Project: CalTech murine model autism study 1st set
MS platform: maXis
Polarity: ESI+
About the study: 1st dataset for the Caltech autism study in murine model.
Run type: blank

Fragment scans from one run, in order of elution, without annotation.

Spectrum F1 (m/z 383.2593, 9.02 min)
109.1011   108, 139.1463   99, 142.0883   152
196.0052   144, 239.1265   94, 242.0411   81
249.1923   72, 251.1061   139, 268.9148   117
275.2410   58, 307.0085   76, 309.1806   76
315.2893   99, 315.8803   112, 325.2432   85
338.8511   49, 366.2714   126, 378.7682   139
381.2443   561, 381.3264   103, 383.2578   1000

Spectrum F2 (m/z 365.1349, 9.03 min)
80.9466   31, 83.0846   48, 84.0477   34
99.1064   38, 99.1177   38, 111.1207   41
151.0914   37, 195.1213   19, 213.0145   40
223.0939   29, 257.1927   33, 260.9627   26
265.1473   37, 271.0685   27, 281.1386   30
285.8549   36, 288.9942   38, 298.8843   21
301.2077   42, 303.8712   31, 325.3359   30
327.3532   49, 348.2327   30, 363.1628   48
363.2436   16, 363.2857   21, 365.1367   1000

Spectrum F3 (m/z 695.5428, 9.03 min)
172.8082   24, 194.9940   18, 200.9530   22
242.0661   19, 244.8650   23, 265.9847   18
282.2860   45, 311.2895   19, 311.9398   22
313.2059   18, 407.3072   24, 413.9279   22
459.4083   22, 505.7217   20, 529.2012   26
532.3701   19, 552.5494   27, 677.5417   22
678.5309   21, 681.7017   18, 687.1957   20
689.0893   22, 692.4852   46, 692.6241   22
692.9741   20, 693.4229   31, 693.5259   748
695.5411   1000

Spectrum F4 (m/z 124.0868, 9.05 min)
113.0202   55, 124.0875   1000

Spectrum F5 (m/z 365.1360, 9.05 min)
141.0717   66, 145.0997   52, 150.0266   71
159.1156   55, 161.0214   58, 162.9070   71
168.0690   36, 204.9827   68, 218.7585   60
231.1987   58, 237.1114   55, 252.0187   60
252.8743   55, 310.1657   66, 323.1970   58
337.1996   66, 363.1747   200, 363.2044   58
365.1342   1000

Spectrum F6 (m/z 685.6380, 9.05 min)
121.0135   252, 137.0092   525, 139.0124   157
153.0014   500, 171.0142   679, 172.0217   135
224.1731   161, 265.2478   150, 274.9687   197
328.0827   153, 339.0493   128, 353.2397   142
353.2836   1000, 354.0960   153, 354.2844   310
391.3032   949, 392.3101   380, 393.3171   139
407.3095   226, 409.3125   161, 523.4172   215
604.5004   150, 643.5989   668, 644.5872   555
645.5809   146, 668.5096   135, 683.4508   131
685.6349   807

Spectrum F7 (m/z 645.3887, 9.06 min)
101.0946   52, 137.0084   73, 139.0111   68
153.0052   48, 155.0165   62, 171.0121   184
171.0532   54, 172.0127   54, 221.0999   48
230.0487   48, 255.8636   48, 269.0335   73
270.9802   50, 346.8416   66, 375.0955   54
391.2810   100, 398.2414   50, 399.1219   73
595.4730   50, 601.5232   66, 621.0353   52
627.3676   70, 628.3818   88, 631.6249   48
643.4495   89, 643.4914   118, 643.5848   270
645.3885   1000

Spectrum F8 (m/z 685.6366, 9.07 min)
121.0131   286, 137.0068   343, 153.0040   508
154.0013   242, 155.0197   415, 171.0148   327
241.1214   190, 331.0013   141, 339.2954   149
349.0042   161, 353.2810   605, 355.2149   202
379.3181   149, 389.2931   294, 391.3044   637
392.3022   278, 498.0442   145, 522.8978   137
523.4007   145, 590.1468   137, 635.5154   242
643.5828   524, 644.5873   766, 645.5800   250
653.5292   242, 667.5071   149, 667.5888   133
685.6285   1000

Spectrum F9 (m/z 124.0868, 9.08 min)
123.0557   16, 123.0902   140, 123.9604   12
124.0401   54, 124.0866   1000

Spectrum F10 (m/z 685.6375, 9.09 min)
85.0449   129, 103.0639   114, 118.9926   118
121.0141   179, 137.0084   346, 139.0184   122
140.0589   148, 155.0170   259, 171.0115   570
176.0200   118, 279.2741   137, 349.0011   224
353.2810   361, 354.2883   426, 369.2834   125
379.3055   186, 391.3049   525, 392.3067   205
394.3130   129, 407.2968   274, 541.4095   152
607.3132   129, 643.5870   1000, 643.9153   182
644.5880   293, 645.5836   125, 645.6284   202
685.6440   836

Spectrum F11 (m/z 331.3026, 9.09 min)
81.0710   53, 83.0897   77, 95.0152   120
97.0472   67, 99.0639   93, 113.0657   55
117.0744   150, 121.0610   43, 131.0724   63
131.0865   57, 136.0805   41, 145.1055   73
147.0842   110, 153.0974   43, 154.0741   49
161.1335   47, 163.1127   47, 175.1497   67
183.1793   91, 214.8668   45, 270.9892   45
288.9691   61, 289.0323   69, 290.9627   89
313.2939   233, 314.0866   110, 315.0874   69
331.3006   1000

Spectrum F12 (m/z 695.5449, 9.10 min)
123.1114   27, 143.0636   25, 170.8341   27
179.0444   30, 232.1131   36, 263.2399   24
300.1079   26, 301.0913   21, 313.2728   33
314.0894   33, 320.1682   32, 349.2627   21
350.9288   22, 367.2695   21, 381.7173   28
383.2514   21, 406.1247   33, 426.9459   29
525.2736   25, 530.4038   27, 678.5298   22
680.5799   27, 685.8531   23, 691.8212   28
692.8675   36, 693.5282   799, 693.6257   23
695.5446   1000

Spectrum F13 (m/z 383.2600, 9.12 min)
95.0134   62, 117.0901   46, 140.0822   46
143.1206   56, 167.0694   96, 169.1044   56
171.0062   56, 193.0696   77, 217.0659   53
220.0571   53, 241.0769   53, 242.0647   50
254.9686   62, 285.2749   71, 307.0763   68
325.3516   65, 331.3024   81, 347.0802   99
347.2632   121, 366.2564   53, 381.2834   56
383.2592   1000

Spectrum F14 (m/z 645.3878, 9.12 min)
119.0006   57, 121.0134   127, 139.0306   52
153.0055   66, 154.0039   45, 155.0174   109
167.0697   54, 169.0052   62, 171.0127   299
172.0101   101, 173.0272   50, 195.0047   54
219.0662   56, 288.0427   66, 330.2813   54
339.2895   71, 375.1093   47, 391.3041   130
430.0135   50, 522.7590   59, 627.3670   59
627.4766   68, 629.5837   47, 642.4797   92
642.5168   59, 643.4917   56, 643.5844   382
645.3871   1000

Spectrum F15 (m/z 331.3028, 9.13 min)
83.0851   43, 94.0363   43, 95.0161   76
96.0153   52, 97.1035   47, 121.0659   48
131.0871   157, 135.0857   62, 135.1063   45
138.8672   69, 146.1085   57, 147.0830   40
167.1025   40, 211.2185   62, 242.1024   52
266.9832   43, 272.0780   47, 283.2495   52
288.9256   52, 289.1449   52, 304.2635   45
305.6657   59, 309.9044   52, 313.2960   150
314.0945   112, 314.2912   67, 329.2234   59
331.3076   1000

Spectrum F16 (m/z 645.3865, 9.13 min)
83.0611   46, 121.0124   36, 124.9953   35
137.0127   54, 152.0414   36, 153.0034   78
153.0189   45, 155.0062   63, 171.0140   245
194.9943   47, 212.0383   37, 227.0224   41
232.0177   41, 303.9849   36, 304.9254   37
354.0837   41, 375.0939   59, 377.0886   55
380.2903   36, 391.3104   110, 504.2458   39
602.4863   53, 606.9346   39, 642.4807   47
643.4710   55, 643.5482   74, 643.5842   177
645.3903   1000

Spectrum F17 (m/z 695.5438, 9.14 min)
201.0891   12, 217.0941   13, 223.9199   14
282.2783   22, 293.9452   17, 319.0883   14
327.9084   15, 351.2078   13, 352.8921   12
371.3566   12, 524.5038   19, 552.5203   12
560.8472   12, 600.5073   12, 623.9429   13
688.4757   18, 692.4851   12, 692.5339   18
693.3876   18, 693.5283   592, 693.6547   13
695.5417   1000

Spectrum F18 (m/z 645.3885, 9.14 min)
137.0059   102, 140.0719   40, 153.0033   60
153.1241   36, 158.0010   41, 170.0412   36
171.0286   101, 173.0282   44, 203.0500   35
216.0381   32, 230.0486   56, 256.9158   38
265.1201   36, 269.0405   36, 299.1461   34
301.0820   34, 339.3028   40, 391.3080   48
496.1406   38, 507.8552   36, 574.8243   53
602.4932   93, 607.5901   36, 633.4637   36
642.4283   56, 643.4838   42, 643.5894   203
645.3882   1000

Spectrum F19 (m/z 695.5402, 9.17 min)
97.1045   14, 198.9764   11, 254.9617   12
267.1543   13, 292.2743   14, 295.8792   12
367.1454   13, 378.9500   11, 524.4759   17
524.9235   13, 531.3927   11, 533.6937   20
539.1894   13, 584.4316   13, 594.4780   12
686.2834   11, 692.5197   31, 693.5283   530
695.5396   1000

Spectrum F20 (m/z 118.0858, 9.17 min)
100.0783   94, 118.0873   1000

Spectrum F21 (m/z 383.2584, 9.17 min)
77.0069   62, 97.0713   120, 171.0540   62
174.9380   58, 204.0821   96, 213.0509   107
220.0213   55, 244.0808   79, 260.9545   58
265.0983   38, 287.2339   69, 294.0226   82
303.0093   55, 327.0185   100, 335.9996   110
340.0524   58, 346.7894   168, 381.1911   79
381.2336   192, 381.2607   220, 381.2973   137
383.2603   1000

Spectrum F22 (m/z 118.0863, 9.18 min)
116.9684   65, 117.0085   44, 117.9651   30
118.0860   1000

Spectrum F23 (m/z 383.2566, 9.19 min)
136.1138   47, 148.0852   125, 151.0348   78
206.1203   70, 252.8765   94, 277.2192   102
336.0580   78, 337.1533   148, 340.3976   207
347.2494   74, 349.0773   90, 374.7672   129
381.1579   78, 381.2047   102, 381.2503   250
381.3317   145, 383.2602   1000

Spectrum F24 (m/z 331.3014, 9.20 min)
75.0258   81, 77.0082   54, 95.0156   154
96.0131   57, 103.0609   62, 113.0309   78
131.0883   124, 135.0776   68, 148.0864   62
161.9400   105, 169.0859   92, 187.1538   59
197.0493   65, 208.1024   70, 210.0776   54
226.0643   59, 231.9883   57, 240.2617   132
251.2673   68, 252.0831   76, 295.1793   86
295.2310   70, 309.1450   73, 311.2739   65
313.2772   173, 314.0821   238, 316.0941   70
331.3002   1000

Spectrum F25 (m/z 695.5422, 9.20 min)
171.1235   21, 180.9852   17, 196.0996   13
216.1044   14, 224.0600   14, 233.2185   17
260.1808   17, 354.0761   13, 424.4466   19
446.1166   19, 455.3324   15, 485.8358   19
493.2397   17, 522.4711   13, 524.4688   17
530.4476   19, 552.5089   23, 552.5318   26
553.2151   14, 568.5121   15, 610.5193   18
636.1284   14, 651.7695   15, 677.5322   18
693.3874   24, 693.4194   26, 693.5263   628
695.5446   1000

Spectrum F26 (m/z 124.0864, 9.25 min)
102.0119   27, 124.0877   1000

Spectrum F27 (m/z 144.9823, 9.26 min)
85.0414   140, 117.9648   119, 118.0505   102
118.0647   127, 121.9258   72, 121.9646   877
122.1202   47, 123.9637   106, 131.9610   182
133.9620   76, 144.9803   1000

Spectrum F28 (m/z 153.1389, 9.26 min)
127.0837   54, 153.1369   1000

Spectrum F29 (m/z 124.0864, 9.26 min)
101.9463   28, 124.0869   1000

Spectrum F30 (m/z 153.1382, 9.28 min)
107.9631   75, 153.1393   1000

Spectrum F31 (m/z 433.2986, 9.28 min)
101.0055   364, 103.0452   103, 149.0976   85
158.9643   151, 169.0280   92, 178.9975   147
180.9825   224, 182.9957   85, 194.9967   154
196.9621   103, 197.0024   103, 197.9607   85
198.9487   99, 212.9846   96, 213.0055   397
217.0094   96, 229.0008   173, 247.0110   162
267.0853   184, 282.2521   96, 301.9899   107
367.1771   129, 368.3332   88, 388.7788   85
408.3039   96, 409.2737   162, 416.2105   85
433.3008   1000

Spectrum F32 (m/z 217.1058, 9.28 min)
80.9476   113, 133.9299   58, 199.1084   91
200.0889   62, 217.1068   1000

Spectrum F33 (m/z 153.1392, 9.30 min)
75.0574   126, 134.0596   82, 142.9745   109
153.1400   1000

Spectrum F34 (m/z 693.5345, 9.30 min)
107.9677   42, 155.0002   46, 173.0123   53
226.0687   65, 257.1865   60, 282.2773   110
288.8937   40, 323.8985   47, 351.2010   44
364.9108   49, 407.2929   54, 414.2896   51
443.1619   44, 450.2444   47, 480.3008   68
525.7448   63, 525.9086   54, 533.4392   46
535.4959   46, 578.3994   58, 597.5458   53
614.4885   53, 638.5241   40, 669.0936   74
674.0209   42, 677.5182   67, 677.5652   46
693.5280   1000

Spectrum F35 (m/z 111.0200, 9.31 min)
74.9387   200, 77.9997   283, 88.0077   375
88.0249   292, 89.0035   267, 97.0088   1000
97.0304   250, 98.0068   208, 99.0126   283
100.0140   217, 106.0149   283, 107.0125   392

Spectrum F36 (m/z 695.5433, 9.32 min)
116.9162   26, 194.9955   26, 205.0499   35
228.9981   34, 233.1734   25, 282.2744   26
328.2589   47, 366.1350   23, 366.3269   33
368.7910   30, 373.2632   24, 383.3338   43
404.0279   30, 414.1218   25, 479.3494   42
502.5088   24, 505.3849   24, 520.5118   28
523.4717   26, 552.5316   32, 609.3887   27
619.1454   29, 656.5591   26, 676.0013   43
692.5189   38, 693.4219   26, 693.5269   817
695.5460   1000

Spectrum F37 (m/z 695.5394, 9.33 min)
81.0330   37, 140.0649   22, 184.9316   29
186.1217   34, 193.0770   23, 198.9795   24
201.1009   22, 222.1327   29, 270.9449   23
282.1941   33, 282.2816   52, 296.1581   22
392.9521   23, 470.3778   25, 552.5346   34
559.0254   27, 591.3923   30, 591.8972   27
592.5001   31, 654.5677   29, 661.2640   25
674.1262   29, 681.8226   28, 692.5196   46
693.4318   43, 693.5299   692, 693.9717   27
695.5397   1000

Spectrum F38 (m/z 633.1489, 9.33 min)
91.0571   175, 169.0576   130, 171.0120   277
183.1159   147, 197.0153   215, 209.0816   141
210.9913   124, 213.0049   136, 219.9956   130
225.0378   198, 225.0640   130, 285.0077   136
287.0040   254, 311.2741   136, 328.0281   220
329.0858   164, 340.7054   141, 357.2230   130
365.2305   158, 371.0970   186, 373.0961   249
468.7231   164, 470.3394   147, 470.7404   136
513.3560   169, 513.4329   136, 631.5140   333
633.1456   1000

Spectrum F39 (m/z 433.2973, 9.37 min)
90.9759   100, 99.0964   104, 135.0822   104
150.0182   126, 180.9781   143, 182.9945   100
196.9832   204, 197.0096   296, 198.0001   152
198.8281   187, 198.9502   130, 198.9915   170
199.9920   135, 213.0101   569, 214.0024   143
214.9844   274, 223.0738   122, 226.9448   104
229.0089   296, 230.0022   122, 230.9839   113
239.2060   104, 243.8058   104, 247.0101   117
393.2802   117, 395.7794   113, 430.9492   113
433.2962   1000

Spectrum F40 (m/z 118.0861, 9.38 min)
78.0110   91, 118.0855   1000

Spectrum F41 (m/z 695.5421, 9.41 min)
136.0626   34, 171.0171   66, 173.9902   59
211.1519   34, 241.9135   33, 245.1164   49
282.2858   63, 284.0575   33, 311.2958   41
337.2349   36, 352.9848   56, 361.1743   37
365.1482   38, 398.0435   34, 524.4736   37
530.0392   33, 542.8686   37, 576.1674   44
579.2086   38, 603.5539   47, 624.9924   40
633.1412   36, 660.4757   44, 693.5309   769
693.6617   38, 693.7002   56, 694.0338   47
695.5437   1000

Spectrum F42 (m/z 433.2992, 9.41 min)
100.9992   129, 103.0004   70, 119.0875   111
120.0953   154, 132.9903   59, 176.9856   65
191.1829   102, 197.0079   191, 210.9926   65
212.9739   62, 213.0049   302, 214.0805   76
214.9824   67, 215.0040   70, 217.0019   81
228.9741   73, 231.0136   67, 266.9867   76
267.0919   65, 280.0993   62, 281.1033   97
283.0797   97, 368.1896   81, 386.7285   62
394.2658   78, 431.2838   70, 431.3683   62
433.2995   1000

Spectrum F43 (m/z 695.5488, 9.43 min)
80.9479   36, 149.1287   26, 151.0504   34
153.0039   35, 172.0181   33, 282.2764   32
283.0976   27, 290.6866   35, 327.2871   40
349.2462   32, 362.2419   39, 362.8820   25
372.0974   30, 407.3039   72, 468.7078   26
485.8661   25, 524.5244   26, 552.5432   28
636.1417   44, 638.3994   28, 639.5223   27
652.3958   27, 659.9055   26, 679.7173   44
692.4991   30, 693.4308   40, 693.5269   696
695.5413   1000

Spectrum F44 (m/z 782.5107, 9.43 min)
79.0219   76, 110.0676   60, 111.0780   57
125.0940   60, 163.1123   113, 167.1077   170
181.1135   99, 184.0688   161, 185.1188   352
199.1340   189, 200.1332   57, 207.1028   71
229.1691   60, 233.1721   60, 262.2012   58
281.7198   94, 297.2613   57, 365.2292   90
376.0937   101, 383.2446   120, 384.2420   71
405.2238   101, 464.2967   65, 736.2806   64
765.4105   94, 765.4938   92, 767.4731   85
782.5051   1000

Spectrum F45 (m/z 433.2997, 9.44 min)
97.0972   116, 103.0471   112, 119.0899   216
155.0294   168, 165.9841   175, 170.0384   93
182.9950   160, 187.0542   93, 198.0113   104
198.9930   213, 213.0057   280, 214.9892   134
215.9850   175, 228.9558   116, 229.0013   235
229.9992   198, 231.0224   119, 239.0060   104
241.1730   112, 247.0119   175, 248.9906   123
298.9702   97, 351.1931   205, 400.8041   183
401.2897   112, 416.2310   97, 431.7288   97
433.2947   1000

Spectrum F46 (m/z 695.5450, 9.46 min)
110.1058   28, 204.0751   41, 215.1591   35
242.1018   32, 246.9451   33, 257.2621   32
267.0608   31, 334.8712   30, 335.2191   51
398.3207   36, 408.8530   31, 438.1038   37
443.2313   51, 449.3553   35, 495.0190   38
523.4901   43, 535.1548   30, 583.3997   31
609.2740   31, 634.4592   56, 635.4680   32
674.5596   35, 675.6171   31, 679.4512   30
687.4201   46, 692.8599   36, 693.5296   573
695.5441   1000

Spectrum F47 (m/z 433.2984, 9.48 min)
149.0119   108, 174.0172   94, 178.9878   101
179.9979   94, 180.9781   115, 183.0002   176
188.9970   101, 197.0150   94, 198.9880   140
205.0223   97, 210.9929   112, 213.0045   360
214.0075   137, 214.9857   219, 216.0040   133
226.9538   155, 229.0006   130, 232.9974   137
247.0124   263, 247.9836   108, 248.0056   97
267.0966   101, 281.1017   151, 282.1014   137
297.7388   119, 351.1880   108, 377.0645   97
433.3006   1000

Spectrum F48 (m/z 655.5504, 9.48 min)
81.0720   101, 121.0139   108, 132.9924   73
137.0056   75, 137.1305   132, 145.0644   84
153.0040   289, 153.0625   97, 155.0176   187
171.0155   597, 172.0104   289, 173.0137   185
193.0662   75, 219.2115   90, 323.2379   123
391.3181   75, 407.3048   511, 408.2885   86
485.4031   88, 590.0884   79, 635.5281   205
636.5255   90, 637.5394   885, 638.5370   216
639.5412   148, 653.5306   617, 653.6221   77
655.5475   1000

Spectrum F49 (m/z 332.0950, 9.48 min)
121.0974   115, 131.0907   234, 132.0554   92
137.0108   119, 143.0287   124, 182.0988   73
187.0607   78, 211.1600   87, 223.1210   101
228.0796   101, 233.1543   110, 239.2310   124
254.9878   73, 270.1034   64, 279.2252   106
293.1377   55, 303.2015   101, 309.2115   73
314.0820   353, 330.2399   101, 332.0960   1000

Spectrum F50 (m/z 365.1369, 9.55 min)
87.0376   60, 90.9781   43, 91.9804   47
107.0834   58, 149.0216   157, 152.1545   45
155.9581   65, 162.9909   50, 190.0172   47
225.8817   36, 226.1225   60, 228.9576   30
231.1049   37, 299.8986   36, 302.8213   50
303.1050   43, 325.0157   36, 325.8905   34
337.9005   37, 344.0641   41, 363.2135   60
363.2922   37, 365.1340   1000

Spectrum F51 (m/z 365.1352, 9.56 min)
100.1217   40, 139.9729   15, 157.9641   33
158.9620   37, 173.1262   33, 175.1483   34
181.0487   37, 181.0791   25, 202.0794   49
226.9534   26, 290.8196   19, 298.8790   25
303.1290   28, 304.8797   21, 309.6969   42
323.2169   24, 324.9782   22, 325.8027   24
342.1873   24, 346.2016   30, 356.2806   34
363.1795   73, 365.1352   1000
